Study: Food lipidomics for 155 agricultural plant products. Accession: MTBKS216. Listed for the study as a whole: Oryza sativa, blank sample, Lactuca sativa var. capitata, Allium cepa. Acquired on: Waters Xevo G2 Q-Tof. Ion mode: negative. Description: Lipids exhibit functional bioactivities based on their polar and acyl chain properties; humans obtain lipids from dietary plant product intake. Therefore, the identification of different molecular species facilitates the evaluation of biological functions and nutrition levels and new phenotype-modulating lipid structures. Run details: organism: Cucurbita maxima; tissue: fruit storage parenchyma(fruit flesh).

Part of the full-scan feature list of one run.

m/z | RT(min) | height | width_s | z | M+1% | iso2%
195.812 | 9.25 | 4.8e2 | 2 | - | - | -
324.713 | 9.25 | 3.3e2 | 2 | - | - | -
737.430 | 9.25 | 2.2e2 | 1 | - | - | -
485.273 | 9.26 | 4.2e2 | 2 | - | - | -
221.846 | 9.26 | 2.7e2 | 3 | - | - | -
691.436 | 9.26 | 7.2e2 | 3 | - | - | -
124.052 | 9.26 | 2.4e2 | 2 | - | - | -
137.033 | 9.27 | 3.1e2 | 2 | - | - | -
695.461 | 9.27 | 4.9e2 | 6 | - | - | -
672.461 | 9.27 | 3.8e2 | 4 | - | - | -
144.879 | 9.27 | 3.6e2 | 5 | - | - | -
485.288 | 9.27 | 2.4e2 | 2 | - | - | -
696.463 | 9.27 | 4.4e2 | 3 | - | - | -
692.429 | 9.28 | 2.4e2 | 1 | - | - | -
112.986 | 9.28 | 2.2e2 | 1 | - | - | -
158.981 | 9.28 | 2.3e2 | 2 | - | - | -
139.002 | 9.29 | 3.0e2 | 2 | - | - | -
693.452 | 9.29 | 7.2e2 | 5 | 1 | 43 | -
322.715 | 9.29 | 4.6e2 | 3 | - | - | -
112.042 | 9.29 | 2.6e2 | 1 | - | - | -
106.047 | 9.29 | 2.5e2 | 2 | - | - | -
318.719 | 9.29 | 2.2e2 | 5 | - | - | -
221.836 | 9.30 | 3.7e2 | 2 | - | - | -
691.436 | 9.30 | 5.2e2 | 4 | - | - | -
137.028 | 9.31 | 3.7e2 | 2 | - | - | -
727.406 | 9.31 | 3.1e2 | 2 | - | - | -
699.499 | 9.31 | 2.6e2 | 2 | - | - | -
146.881 | 9.32 | 3.5e2 | 2 | - | - | -
430.639 | 9.32 | 3.0e2 | 2 | - | - | -
142.880 | 9.32 | 2.6e2 | 3 | - | - | -
195.809 | 9.32 | 5.3e2 | 2 | - | - | -
320.719 | 9.32 | 3.4e2 | 2 | - | - | -
160.842 | 9.32 | 2.6e2 | 2 | - | - | -
754.421 | 9.32 | 2.5e2 | 2 | - | - | -
134.034 | 9.33 | 2.6e2 | 2 | - | - | -
692.436 | 9.33 | 2.3e2 | 3 | - | - | -
695.463 | 9.34 | 4.9e2 | 2 | 1 | 63 | -
130.042 | 9.34 | 2.3e2 | 1 | - | - | -
201.956 | 9.34 | 2.5e2 | 1 | - | - | -
732.457 | 9.34 | 2.2e2 | 3 | - | - | -
